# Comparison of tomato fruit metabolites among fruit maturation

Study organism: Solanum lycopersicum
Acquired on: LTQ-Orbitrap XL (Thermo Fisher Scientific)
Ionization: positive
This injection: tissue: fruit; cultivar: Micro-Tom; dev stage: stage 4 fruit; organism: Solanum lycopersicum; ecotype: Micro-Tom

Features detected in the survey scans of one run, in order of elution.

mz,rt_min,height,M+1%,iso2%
954.592,24.95,4.3e4,-,-
1179.504,24.95,4.1e4,-,-
1390.591,24.95,4.0e4,-,-
1175.804,24.95,3.8e4,-,-
1272.369,24.95,3.4e4,-,-
1387.858,24.95,3.4e4,-,-
1096.554,24.98,1.7e5,71,-
1017.563,24.98,1.3e5,213,-
1174.188,24.98,1.1e5,-,-
1018.031,24.98,9.6e4,90,35
1174.419,24.98,9.2e4,100,-
954.091,24.98,8.8e4,-,-
1174.111,24.98,8.7e4,-,-
1175.574,24.98,7.0e4,53,-
1173.878,24.98,6.9e4,-,-
1272.037,24.98,5.9e4,-,-
1273.289,24.98,5.5e4,-,-
1175.727,24.98,5.3e4,87,-
1017.496,24.98,5.2e4,-,-
897.968,24.98,5.2e4,-,-
898.263,24.98,5.0e4,-,-
898.382,24.98,5.0e4,-,-
1275.041,24.98,5.0e4,-,-
575.358,24.98,4.9e4,-,-
1094.182,24.98,4.8e4,-,-
666.421,24.98,4.8e4,-,-
1211.607,24.98,4.5e4,74,-
1018.298,24.98,4.2e4,-,-
1271.784,24.98,4.2e4,152,-
1094.037,24.98,3.8e4,-,-
413.305,24.98,3.8e4,-,-
1176.961,24.98,3.7e4,-,-
1180.738,24.98,3.6e4,-,-
1095.326,24.98,3.4e4,-,-
954.153,25.01,1.2e5,-,-
198.836,25.01,5.1e4,-,-
1276.292,25.01,4.6e4,-,-
1177.034,25.01,4.4e4,-,-
1277.545,25.01,4.1e4,-,-
113.132,25.01,3.6e4,-,-
1099.071,25.05,2.1e5,-,-
118.171,25.05,1.3e5,-,-
1066.541,25.05,1.0e5,-,-
122.064,25.05,1.0e5,-,-
560.248,25.05,7.4e4,-,-
118.282,25.05,6.5e4,-,-
1072.046,25.05,6.1e4,125,-
122.175,25.05,5.8e4,-,-
540.783,25.05,5.2e4,-,-
1080.560,25.05,5.1e4,41,-
559.229,25.08,7.3e4,-,-
554.252,25.08,4.0e4,93,-
1083.558,25.12,1.6e5,51,17
900.495,25.12,1.1e5,-,-
562.286,25.12,1.1e5,78,-
597.400,25.12,9.1e4,36,-
759.453,25.12,8.7e4,36,-
650.390,25.15,3.1e5,35,-
1092.558,25.15,2.1e5,57,21
541.299,25.15,9.9e4,-,-
1106.538,25.15,8.8e4,60,23
474.358,25.15,6.9e4,-,-
488.337,25.15,5.1e4,35,-
988.424,25.15,4.8e4,36,-
592.315,25.19,1.0e5,63,-
1035.538,25.22,6.8e4,61,-
526.293,25.26,7.5e4,52,-
1181.595,25.26,5.6e4,76,-
1241.580,25.26,4.9e4,67,-
917.474,25.26,4.3e4,-,-
431.316,25.26,3.4e4,-,-
118.395,25.29,3.0e5,-,-
748.302,25.29,7.1e4,40,-
629.807,25.29,5.8e4,-,-
758.381,25.32,1.3e5,39,-
694.292,25.32,5.6e4,34,-
239.212,25.32,4.2e4,-,-
235.176,25.35,3.6e4,-,-
590.405,25.35,3.5e4,-,-
1100.079,25.37,2.9e5,-,-
415.321,25.37,1.8e5,23,-
901.479,25.37,1.3e5,55,-
1065.508,25.40,2.5e5,-,-
1066.588,25.40,1.6e5,55,-
545.257,25.40,1.3e5,45,-
575.254,25.40,1.2e5,-,-
1082.059,25.40,1.1e5,-,-
567.265,25.40,9.8e4,50,-
1001.548,25.40,7.9e4,34,-
122.455,25.40,6.4e4,-,-
1104.596,25.40,5.7e4,-,-
189.734,25.40,5.1e4,-,-
1065.042,25.40,4.8e4,-,-
1129.518,25.40,4.7e4,-,-
639.234,25.40,4.6e4,-,-
307.990,25.40,4.5e4,-,-
1104.069,25.40,4.4e4,-,-
1084.523,25.40,4.2e4,-,-
774.464,25.40,3.9e4,-,-
562.259,25.40,3.8e4,-,-
